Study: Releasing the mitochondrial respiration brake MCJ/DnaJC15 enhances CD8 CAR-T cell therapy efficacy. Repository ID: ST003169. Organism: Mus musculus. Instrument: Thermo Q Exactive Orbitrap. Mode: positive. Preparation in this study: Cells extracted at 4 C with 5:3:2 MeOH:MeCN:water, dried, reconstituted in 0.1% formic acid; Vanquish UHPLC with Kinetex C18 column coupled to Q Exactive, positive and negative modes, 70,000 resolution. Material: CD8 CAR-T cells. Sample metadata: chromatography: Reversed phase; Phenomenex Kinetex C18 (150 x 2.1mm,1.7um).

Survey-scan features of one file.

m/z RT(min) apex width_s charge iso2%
274.932 0.73 6.5e4 8 - -
565.967 0.74 8.0e4 6 - -
115.123 0.75 6.8e4 2 - -
170.961 0.75 6.2e4 10 - -
159.113 0.75 5.3e4 9 - -
89.507 0.75 9.6e5 2 - -
448.291 0.75 2.2e5 10 - -
189.073 0.75 2.0e5 4 - -
229.907 0.75 8.8e4 7 - -
224.957 0.75 8.3e4 8 - -
250.956 0.75 8.0e4 12 - -
172.956 0.75 9.6e5 7 1 13
178.144 0.75 6.7e4 2 - -
149.940 0.76 1.2e5 9 - -
240.927 0.76 1.0e5 6 - -
212.932 0.76 5.6e4 7 - -
131.930 0.76 2.4e5 11 - -
194.966 0.76 8.5e4 11 - -
189.959 0.76 7.4e4 7 - -
167.091 0.76 6.9e4 4 - -
174.953 0.77 3.5e5 9 1 10
160.133 0.77 2.6e5 2 - -
307.083 0.77 8.3e4 2 - -
133.927 0.77 8.1e4 9 - -
231.971 0.77 5.4e4 7 - -
348.070 0.77 3.9e5 2 1 -
265.909 0.77 1.1e5 6 - -
161.128 0.77 8.9e4 3 - -
449.294 0.77 5.0e4 9 - -
146.118 0.78 1.3e5 4 - -
99.014 0.78 1.0e5 2 - -
158.961 0.78 1.1e6 3 - -
81.521 0.78 1.0e6 2 - -
90.008 0.78 1.0e5 2 - -
308.091 0.79 5.5e5 2 1 -
219.134 0.79 1.5e5 2 - -
664.117 0.79 9.9e4 4 - -
99.512 0.79 6.1e5 2 - -
72.081 0.80 2.0e5 4 - -
146.092 0.80 1.5e5 2 - -
110.522 0.80 7.1e4 2 - -
195.968 0.80 5.5e4 12 - -
110.020 0.80 9.3e5 3 - -
99.014 0.80 1.7e5 1 - -
193.930 0.80 1.5e5 11 - -
372.545 0.80 8.3e4 5 - -
234.957 0.80 8.1e4 11 - -
177.017 0.80 7.4e4 9 - -
238.928 0.80 7.0e4 11 - -
210.933 0.80 5.4e4 10 - -
120.024 0.81 1.2e6 6 - -
148.019 0.81 9.8e5 16 1 -
99.512 0.81 7.5e5 1 - -
177.958 0.81 7.5e4 11 - -
218.984 0.81 5.9e4 10 - -
174.014 0.81 4.9e4 4 - -
122.019 0.81 2.9e5 50 - -
330.984 0.81 1.7e5 8 - -
150.058 0.81 1.3e5 3 - -
161.050 0.81 6.9e4 47 - -
187.126 0.81 5.1e4 63 - -
608.089 0.81 4.9e4 9 - -
332.562 0.82 8.5e5 4 2 -
102.013 0.82 4.3e5 8 - -
200.013 0.82 3.0e5 5 - -
171.034 0.82 2.1e5 9 - -
110.522 0.82 9.9e4 2 - -
344.541 0.82 7.5e4 4 - -
224.128 0.82 5.2e4 8 - -
345.461 0.82 5.1e4 6 - -
134.987 0.82 7.4e4 11 - -
198.025 0.83 4.0e5 2 - -
125.003 0.83 1.9e5 9 - -
86.097 0.83 9.2e4 2 - -
175.018 0.83 1.7e5 41 - -
131.011 0.84 8.4e4 15 - -
364.065 0.84 7.6e4 4 - -
200.021 0.84 4.9e4 2 - -
110.020 0.84 1.3e6 7 - -
150.014 0.84 9.0e5 9 - -
199.029 0.84 4.9e5 9 1 -
106.992 0.84 2.9e5 9 - -
144.043 0.84 1.1e5 8 - -
178.053 0.84 1.3e5 3 - -
160.007 0.85 1.1e5 38 - -
158.006 0.85 2.3e5 1 - -
134.081 0.85 5.5e4 3 - -
158.965 0.85 5.0e4 2 - -
139.050 0.86 1.1e6 3 1 -
338.102 0.86 2.3e5 3 1 -
110.522 0.86 1.1e5 5 - -
158.008 0.86 1.1e5 2 - -
247.943 0.86 9.9e4 9 - -
99.014 0.86 2.2e5 7 - -
351.277 0.86 4.9e4 2 - -
199.996 0.87 2.0e5 8 - -
116.976 0.87 1.2e5 9 - -
157.998 0.87 7.7e4 4 - -
349.054 0.87 7.7e4 3 - -
161.128 0.88 1.9e5 2 - -
236.939 0.88 7.1e4 5 - -
182.985 0.88 1.1e6 6 - -
158.117 0.88 2.5e5 2 - -
257.968 0.88 7.1e4 5 - -
134.118 0.88 7.1e4 2 - -
139.982 0.88 5.9e4 7 - -
141.959 0.89 1.3e6 26 - -
99.512 0.89 9.8e5 5 - -
126.972 0.89 8.1e4 50 - -
212.043 0.89 7.8e4 63 - -
185.983 0.89 5.5e4 14 - -
87.004 0.89 2.2e5 41 - -
231.098 0.89 1.1e5 2 - -
162.051 0.89 5.3e4 1 - -
169.036 0.89 1.0e6 1 - -
193.029 0.89 5.1e5 1 - -
309.089 0.89 2.6e5 1 - -
330.073 0.89 2.2e5 1 - -
350.060 0.89 2.1e5 1 - -
179.048 0.89 1.7e5 1 - -
82.022 0.89 1.2e5 23 - -
167.029 0.89 1.0e5 1 - -
233.059 0.89 8.5e4 1 - -
147.023 0.89 7.7e4 3 - -
319.062 0.90 8.4e5 1 - -
206.102 0.90 6.5e5 1 - -
152.071 0.90 2.9e5 1 - -
278.572 0.90 2.2e5 2 2 -
191.049 0.90 2.0e5 1 - -
334.043 0.90 1.9e5 1 - -
183.076 0.90 1.7e5 1 - -
175.108 0.90 1.5e5 1 - -
319.564 0.90 1.5e5 1 - -
222.085 0.90 1.2e5 1 - -
352.081 0.90 1.0e5 1 - -
310.176 0.90 8.9e4 1 - -
613.160 0.90 1.3e6 1 - -
129.052 0.90 9.0e5 1 - -
262.050 0.90 8.7e5 1 - -
259.092 0.90 8.1e5 1 - -
229.155 0.90 7.6e5 1 - -
263.110 0.90 6.8e5 1 - -
229.975 0.90 5.9e5 1 - -
308.583 0.90 5.9e5 1 - -
319.071 0.90 5.6e5 1 - -
264.046 0.90 5.5e5 1 - -
290.045 0.90 5.4e5 1 - -
207.008 0.90 5.3e5 1 - -
137.046 0.90 5.1e5 1 - -
134.534 0.90 5.1e5 1 - -
179.013 0.90 5.0e5 1 - -
161.003 0.90 4.7e5 1 - -
156.024 0.90 4.4e5 1 - -
171.149 0.90 4.4e5 1 1 -
219.134 0.90 3.5e5 1 - -
248.149 0.90 3.4e5 1 - -
318.999 0.90 3.4e5 1 - -
140.987 0.90 3.0e5 1 - -
360.140 0.90 2.9e5 1 - -
290.135 0.90 2.8e5 1 - -
621.993 0.90 2.6e5 1 - -
125.529 0.90 2.6e5 1 - -
194.040 0.90 2.3e5 1 - -
143.082 0.90 2.3e5 1 - -
230.982 0.90 2.2e5 1 - -
107.071 0.90 2.1e5 1 - -
321.067 0.90 2.0e5 1 - -
151.018 0.90 1.7e5 1 - -
137.988 0.90 1.7e5 2 - -
255.029 0.90 1.7e5 1 - -
158.154 0.90 1.6e5 1 - -
236.059 0.90 1.6e5 1 - -
246.181 0.90 1.6e5 1 - -
146.042 0.90 1.5e5 1 - -
228.995 0.90 1.4e5 2 - -
111.531 0.90 1.4e5 1 - -
166.053 0.90 1.3e5 2 - -
124.059 0.90 1.3e5 1 - -
187.108 0.90 1.3e5 1 - -
337.147 0.90 1.2e5 1 - -
326.056 0.90 1.2e5 1 - -
241.155 0.90 1.2e5 1 - -
247.129 0.90 1.1e5 1 - -
214.002 0.90 1.1e5 1 - -
132.066 0.90 1.0e5 3 - -
113.035 0.90 9.5e4 2 - -
231.975 0.90 9.3e4 1 - -
103.039 0.90 9.2e4 12 - -
252.012 0.90 8.5e4 1 - -
128.071 0.90 7.9e4 15 - -
238.980 0.90 7.3e4 1 - -
223.064 0.90 7.2e4 41 - -
215.016 0.90 7.1e4 1 - -
405.238 0.90 7.0e4 64 - -
104.071 0.90 6.9e4 4 - -
340.027 0.90 6.7e4 1 - -
124.039 0.90 6.6e4 23 - -
148.043 0.90 6.6e4 1 - -
134.045 0.90 6.0e4 2 - -
126.055 0.90 5.5e4 25 - -
96.961 0.90 5.0e4 9 - -
268.104 0.91 8.8e5 1 1 -
84.045 0.91 5.8e5 2 - -
133.515 0.91 5.0e5 1 - -
74.096 0.91 4.4e5 18 - -
136.076 0.91 4.0e5 2 - -
218.024 0.91 3.8e5 1 - -
236.035 0.91 3.3e5 1 - -
271.001 0.91 2.8e5 1 - -
231.056 0.91 2.8e5 1 - -
246.019 0.91 2.6e5 1 - -
99.531 0.91 2.5e5 57 - -
190.029 0.91 2.4e5 2 - -
147.044 0.91 2.1e5 2 - -
260.972 0.91 1.8e5 1 - -
208.040 0.91 1.7e5 1 - -
224.996 0.91 1.3e5 1 - -
246.977 0.91 1.3e5 1 - -
238.030 0.91 1.0e5 1 - -
243.006 0.91 1.0e5 1 - -
154.028 0.91 1.0e5 1 - -
100.023 0.91 9.2e4 1 - -
274.972 0.91 8.7e4 1 - -
113.060 0.91 7.1e4 63 - -
119.049 0.91 6.6e4 2 - -
88.023 0.91 6.1e4 11 - -
131.047 0.91 5.6e4 1 - -
100.040 0.91 4.9e4 8 - -
158.081 0.91 4.9e4 25 - -
233.051 0.91 1.8e5 1 - -
123.044 0.91 1.2e5 2 - -
286.017 0.91 6.7e4 1 - -
198.087 0.92 6.4e5 2 1 -
157.998 0.92 7.9e4 5 - -
162.034 0.92 6.4e4 4 - -
172.018 0.92 7.9e5 5 1 -
200.972 0.92 2.3e5 49 - -
114.055 0.92 9.2e4 4 - -
90.507 0.93 3.8e5 9 - -
172.977 0.93 1.9e5 47 - -
110.522 0.93 1.0e5 2 - -
164.030 0.93 6.3e4 6 - -
146.019 0.93 5.5e4 7 - -
184.969 0.93 5.1e4 11 - -
150.014 0.93 8.6e5 3 - -
330.060 0.93 2.1e5 2 - -
144.024 0.93 1.1e5 5 - -
222.961 0.93 9.3e4 39 - -
189.073 0.93 9.1e4 3 - -
79.018 0.94 6.0e5 55 - -
125.986 0.94 4.6e5 16 - -
172.956 0.94 3.3e5 31 - -
171.063 0.94 7.6e4 2 - -
344.982 0.94 5.1e4 7 - -
111.020 0.94 7.9e5 11 - -
186.956 0.94 7.9e5 11 1 -
366.133 0.94 1.1e5 2 - -
174.957 0.94 5.1e4 8 - -
234.957 0.94 5.8e4 7 - -
297.057 0.95 2.3e5 2 - -
250.956 0.95 6.0e4 12 - -
345.461 0.95 5.2e4 7 - -
86.097 0.95 1.1e6 1 - -
102.034 0.95 7.9e5 11 - -
110.522 0.95 1.3e5 2 - -
284.099 0.95 5.5e4 2 - -
180.102 0.96 4.9e4 2 - -
186.956 0.97 8.5e5 16 - -
133.099 0.97 9.9e4 2 - -
69.070 0.97 7.6e4 2 - -
137.046 0.97 7.3e4 2 - -
202.078 0.97 9.2e5 16 - -
269.088 0.97 6.0e4 2 - -
71.029 0.98 6.8e4 17 - -
238.928 0.98 4.9e4 12 - -
182.985 0.98 1.1e6 8 - -
194.118 0.98 7.2e4 7 - -
99.512 0.99 1.0e6 4 - -
110.522 0.99 1.5e5 2 - -
172.058 0.99 1.5e5 2 - -
157.999 0.99 6.8e4 7 - -
83.039 0.99 6.4e4 2 - -
256.990 0.99 5.7e4 2 - -
207.008 1.00 1.7e5 2 - -
230.024 1.00 1.5e5 2 - -
181.009 1.00 1.0e5 2 - -
213.980 1.00 8.3e4 2 - -
188.997 1.00 5.6e4 2 - -
204.025 1.00 5.5e4 2 - -
179.013 1.00 4.9e4 2 - -
248.035 1.00 1.2e5 2 - -
364.117 1.00 8.0e4 2 - -
343.605 1.02 1.4e5 45 - -
250.074 1.02 6.9e4 2 - -
323.069 1.03 8.3e4 2 - -
329.930 1.03 7.0e4 1 - -
226.130 1.03 5.5e4 2 - -
157.086 1.03 4.8e4 26 - -
202.078 1.04 9.0e5 9 - -
111.020 1.04 8.7e5 5 - -
343.476 1.04 6.3e4 7 - -
245.100 1.04 5.4e4 3 - -
229.155 1.04 1.5e5 2 - -
333.194 1.04 7.2e4 2 3 -
111.969 1.04 7.0e4 41 - -
177.017 1.04 5.9e4 39 - -
233.150 1.05 1.2e6 2 1 -
218.139 1.06 4.8e5 2 1 -
130.967 1.06 3.1e5 55 - -
354.079 1.06 5.2e4 2 - -
158.005 1.07 2.1e5 1 - -
158.008 1.07 6.7e4 4 - -
384.089 1.07 8.3e5 2 1 9
91.028 1.07 1.9e5 14 - -
151.035 1.07 1.7e5 57 1 -
148.019 1.08 6.5e5 37 - -
109.023 1.08 1.3e5 36 - -
220.064 1.08 1.2e5 2 - -
157.999 1.09 6.7e4 6 - -
203.139 1.09 6.6e4 2 - -
196.154 1.10 1.4e5 2 - -
235.049 1.10 7.7e4 2 - -
82.537 1.10 1.0e6 59 - -
151.097 1.10 8.3e5 2 1 -
168.123 1.10 1.5e5 2 - -
146.081 1.10 5.2e4 2 - -
189.052 1.10 5.1e4 2 - -
459.209 1.11 2.2e5 2 1 -
187.058 1.11 1.2e5 2 - -
111.020 1.11 9.4e5 11 - -
157.999 1.11 7.1e4 6 - -
123.040 1.11 5.6e4 55 - -
178.123 1.11 5.5e4 2 - -
110.522 1.12 1.9e5 31 - -
205.065 1.12 1.2e5 2 - -
135.102 1.12 1.0e5 2 - -
331.598 1.12 7.9e4 5 - -
253.216 1.13 5.8e4 64 - -
307.511 1.13 4.9e4 12 - -
160.076 1.13 3.1e5 2 1 -
177.102 1.13 8.9e4 2 - -
102.034 1.14 1.3e6 16 - -
154.990 1.14 5.7e5 46 1 -
204.027 1.14 1.3e5 2 - -
194.042 1.14 5.7e4 2 - -
176.032 1.14 6.5e4 2 - -
357.281 1.14 5.0e4 9 - -
90.009 1.15 3.1e5 42 - -
162.998 1.15 9.5e4 47 - -
97.992 1.15 4.9e4 36 - -
171.993 1.16 3.8e5 49 - -
182.985 1.16 1.2e6 11 - -
113.964 1.16 1.1e6 46 - -
173.030 1.16 7.9e5 19 - -
99.512 1.17 9.9e5 7 - -
118.528 1.18 2.4e5 38 - -
102.553 1.18 5.4e4 29 - -
167.013 1.19 2.6e5 60 - -
198.001 1.19 4.2e5 43 - -
176.013 1.20 1.0e6 5 - -
147.031 1.20 8.5e4 43 - -
99.014 1.21 3.0e5 37 - -
113.017 1.21 7.3e4 12 - -
247.167 1.21 1.5e5 2 - -
181.986 1.21 7.8e4 34 - -
217.155 1.21 7.1e4 2 - -
74.531 1.21 5.7e4 12 - -
166.097 1.21 5.2e4 3 - -
100.112 1.22 6.6e5 2 1 -
83.038 1.22 1.0e5 22 - -
233.100 1.22 6.1e4 3 - -
132.004 1.22 9.3e5 20 - -
202.078 1.22 8.4e5 5 - -
159.965 1.22 1.1e5 49 - -
114.972 1.23 1.5e5 56 - -
207.985 1.24 5.4e5 44 - -
104.009 1.24 6.7e4 39 - -
102.034 1.24 1.2e6 7 - -
176.013 1.24 1.0e6 7 - -
73.532 1.24 4.7e5 51 - -
173.030 1.25 7.7e5 8 - -
349.609 1.25 1.1e5 48 - -
91.006 1.25 7.4e4 55 - -
355.612 1.26 1.0e5 35 - -
111.020 1.26 9.2e5 3 - -
186.956 1.26 8.5e5 5 - -
337.602 1.26 1.4e5 44 - -
120.024 1.27 7.3e5 38 - -
131.974 1.27 1.8e5 39 - -
202.078 1.28 8.4e5 4 - -
146.039 1.28 7.1e4 46 - -
247.129 1.28 5.5e4 3 - -
133.905 1.28 5.2e4 7 - -
180.990 1.29 9.5e4 45 - -
367.150 1.29 8.4e4 3 - -
223.013 1.29 5.7e4 30 - -
97.515 1.30 2.7e5 37 - -
183.988 1.30 7.7e4 42 - -
158.006 1.30 1.4e5 1 - -
159.962 1.30 5.9e4 56 - -
